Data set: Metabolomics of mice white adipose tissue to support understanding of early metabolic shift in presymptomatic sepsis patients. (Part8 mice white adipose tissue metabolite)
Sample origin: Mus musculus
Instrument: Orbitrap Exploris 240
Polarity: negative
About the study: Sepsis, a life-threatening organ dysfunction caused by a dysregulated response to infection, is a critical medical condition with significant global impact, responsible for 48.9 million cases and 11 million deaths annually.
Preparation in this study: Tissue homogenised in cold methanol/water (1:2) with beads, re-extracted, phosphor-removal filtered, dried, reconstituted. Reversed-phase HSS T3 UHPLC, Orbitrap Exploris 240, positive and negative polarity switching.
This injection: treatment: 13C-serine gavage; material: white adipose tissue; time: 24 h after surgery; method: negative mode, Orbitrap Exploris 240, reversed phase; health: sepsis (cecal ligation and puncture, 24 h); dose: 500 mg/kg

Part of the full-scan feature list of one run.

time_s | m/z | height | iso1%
544 | 489.175 | 5.9e4 | -
545 | 393.249 | 3.8e5 | 20
545 | 514.148 | 1.4e5 | -
545 | 482.138 | 1.3e5 | 18
545 | 421.188 | 7.0e4 | -
545 | 738.022 | 6.4e4 | -
546 | 459.139 | 2.4e5 | 28
546 | 495.115 | 2.3e5 | 30
546 | 550.125 | 7.4e4 | -
546 | 434.137 | 6.9e4 | -
546 | 383.221 | 5.5e4 | -
546 | 417.208 | 5.4e4 | -
546 | 510.083 | 5.4e4 | -
546 | 297.925 | 6.9e4 | -
546 | 508.135 | 6.5e4 | -
546 | 219.845 | 5.3e4 | -
548 | 542.249 | 1.6e5 | 32
548 | 610.810 | 6.4e4 | -
549 | 443.332 | 3.2e5 | 26
549 | 532.220 | 1.9e5 | 45
549 | 522.192 | 1.0e5 | -
550 | 250.884 | 5.0e4 | -
550 | 123.902 | 2.3e5 | -
551 | 223.901 | 1.3e5 | -
552 | 489.214 | 1.8e5 | 28
552 | 557.202 | 1.1e5 | -
552 | 567.157 | 6.1e4 | -
552 | 224.909 | 5.1e4 | -
552 | 506.205 | 1.0e5 | -
552 | 151.884 | 7.4e4 | -
553 | 416.150 | 6.4e4 | -
553 | 160.893 | 5.8e4 | -
556 | 510.133 | 1.0e5 | -
556 | 421.078 | 1.8e5 | -
556 | 373.204 | 1.4e5 | -
556 | 480.103 | 1.2e5 | -
556 | 418.130 | 1.1e5 | -
556 | 520.162 | 8.6e4 | -
556 | 423.075 | 6.2e4 | -
556 | 434.049 | 5.4e4 | -
557 | 408.101 | 3.9e5 | 18
557 | 709.991 | 1.8e5 | -
557 | 699.962 | 1.2e5 | -
557 | 431.107 | 7.8e4 | -
557 | 564.060 | 7.5e4 | -
557 | 436.046 | 6.8e4 | -
557 | 470.074 | 6.5e4 | -
557 | 402.066 | 5.9e4 | -
558 | 619.290 | 1.6e5 | 34
559 | 250.145 | 7.5e4 | -
559 | 462.878 | 9.2e4 | -
560 | 219.951 | 9.0e4 | -
560 | 371.291 | 6.8e4 | -
561 | 83.931 | 5.3e4 | -
562 | 323.190 | 5.3e4 | -
564 | 327.831 | 5.2e4 | -
564 | 784.056 | 5.2e4 | -
564 | 530.868 | 5.1e4 | -
565 | 102.933 | 7.3e4 | -
565 | 515.201 | 7.1e4 | -
565 | 564.197 | 6.2e4 | -
566 | 529.306 | 3.0e5 | 27
566 | 361.167 | 9.2e4 | -
566 | 505.173 | 9.0e4 | -
566 | 429.154 | 5.1e4 | -
567 | 482.166 | 3.1e5 | 24
567 | 492.195 | 3.0e5 | 30
567 | 119.908 | 2.1e5 | -
567 | 378.157 | 7.8e4 | -
567 | 147.947 | 5.5e4 | -
567 | 165.844 | 5.2e4 | -
567 | 471.115 | 1.4e5 | -
567 | 794.085 | 7.5e4 | 44
567 | 308.864 | 5.3e4 | -
567 | 457.298 | 4.9e4 | -
568 | 393.172 | 3.1e5 | 21
568 | 562.316 | 1.3e5 | 33
568 | 219.951 | 1.2e5 | -
568 | 539.102 | 1.2e5 | -
568 | 410.162 | 1.1e5 | -
568 | 461.160 | 1.1e5 | -
569 | 223.901 | 1.1e5 | -
569 | 502.224 | 1.0e5 | -
569 | 607.090 | 8.2e4 | -
569 | 102.934 | 7.3e4 | -
569 | 675.078 | 7.2e4 | -
569 | 349.903 | 5.2e4 | -
569 | 666.060 | 5.5e4 | -
570 | 573.332 | 1.8e5 | 29
571 | 223.902 | 1.2e5 | -
571 | 209.919 | 5.2e4 | -
573 | 102.933 | 7.1e4 | -
573 | 617.358 | 1.1e5 | 33
573 | 591.987 | 7.7e4 | 44
575 | 538.316 | 2.6e5 | 29
575 | 661.384 | 6.7e4 | -
576 | 384.935 | 5.0e4 | -
577 | 145.923 | 9.3e4 | -
577 | 175.962 | 6.7e4 | -
577 | 511.828 | 5.5e4 | -
578 | 705.411 | 5.7e4 | -
578 | 191.932 | 5.5e4 | -
579 | 223.901 | 1.1e5 | -
579 | 102.933 | 7.4e4 | -
581 | 312.836 | 6.2e4 | -
581 | 174.926 | 5.2e4 | -
581 | 102.934 | 7.1e4 | -
584 | 102.934 | 7.9e4 | -
586 | 606.220 | 5.0e4 | -
590 | 219.950 | 9.3e4 | -
590 | 112.988 | 5.0e4 | -
591 | 312.837 | 5.0e4 | -
594 | 464.803 | 5.5e4 | -
594 | 538.315 | 5.3e4 | -
596 | 220.896 | 9.7e4 | -
598 | 123.902 | 2.0e5 | -
598 | 102.934 | 7.9e4 | -
598 | 619.767 | 5.1e4 | -
598 | 612.331 | 1.8e5 | 35
600 | 596.010 | 2.4e5 | 47
600 | 223.901 | 1.2e5 | -
600 | 238.858 | 5.0e4 | -
601 | 216.870 | 5.2e4 | -
601 | 171.947 | 5.2e4 | -
602 | 219.951 | 8.6e4 | -
602 | 172.894 | 5.4e4 | -
602 | 564.331 | 3.0e5 | 38
602 | 195.874 | 9.1e4 | -
602 | 380.069 | 5.9e4 | -
602 | 210.867 | 5.9e4 | -
602 | 164.836 | 5.4e4 | -
603 | 407.187 | 1.6e5 | -
603 | 341.076 | 6.9e4 | -
603 | 390.098 | 6.1e4 | -
603 | 485.131 | 5.3e4 | -
603 | 318.070 | 5.1e4 | -
604 | 328.099 | 2.9e5 | 20
604 | 553.118 | 4.9e4 | -
605 | 184.890 | 5.6e4 | -
605 | 191.932 | 5.5e4 | -
605 | 257.920 | 6.1e4 | -
605 | 738.767 | 5.7e4 | -
607 | 102.934 | 7.8e4 | -
608 | 462.878 | 7.6e4 | -
609 | 266.896 | 4.9e4 | -
610 | 219.951 | 1.1e5 | -
610 | 191.932 | 5.7e4 | -
610 | 171.886 | 5.2e4 | -
613 | 223.901 | 1.2e5 | -
613 | 102.934 | 8.9e4 | -
615 | 564.331 | 1.8e5 | -
617 | 212.911 | 1.2e5 | -
617 | 219.950 | 9.0e4 | -
621 | 588.331 | 6.5e4 | -
623 | 219.951 | 9.6e4 | -
623 | 564.331 | 5.3e4 | -
624 | 199.887 | 5.5e4 | -
626 | 241.914 | 5.9e4 | -
626 | 410.812 | 5.8e4 | -
627 | 147.947 | 5.1e4 | -
628 | 425.258 | 3.1e5 | 28
629 | 260.917 | 5.1e4 | -
634 | 219.951 | 1.0e5 | -
636 | 469.284 | 2.3e5 | 24
636 | 102.934 | 7.5e4 | -
636 | 175.962 | 5.6e4 | -
638 | 436.132 | 8.4e4 | -
638 | 102.933 | 7.0e4 | -
639 | 426.103 | 7.9e4 | -
639 | 212.921 | 7.0e4 | -
641 | 223.901 | 1.4e5 | -
642 | 102.933 | 7.9e4 | -
642 | 219.951 | 9.8e4 | -
644 | 513.311 | 1.3e5 | 27
645 | 219.951 | 9.6e4 | -
645 | 165.844 | 5.6e4 | -
646 | 462.878 | 7.4e4 | -
646 | 102.934 | 7.1e4 | -
649 | 321.211 | 8.6e4 | -
650 | 557.337 | 7.6e4 | -
653 | 219.950 | 9.6e4 | -
656 | 200.859 | 9.9e4 | -
656 | 241.914 | 6.7e4 | -
656 | 174.926 | 5.4e4 | -
657 | 601.363 | 5.3e4 | -
660 | 219.951 | 1.0e5 | -
661 | 278.890 | 5.8e4 | -
661 | 294.880 | 5.0e4 | -
662 | 223.901 | 1.3e5 | -
663 | 619.767 | 5.4e4 | -
664 | 212.921 | 5.7e4 | -
666 | 83.931 | 5.2e4 | -
667 | 654.806 | 5.0e4 | -
668 | 102.934 | 8.2e4 | -
670 | 318.798 | 5.0e4 | -
671 | 672.780 | 5.3e4 | -
671 | 223.901 | 1.3e5 | -
672 | 204.018 | 5.5e4 | -
674 | 219.951 | 1.1e5 | -
675 | 462.878 | 7.5e4 | -
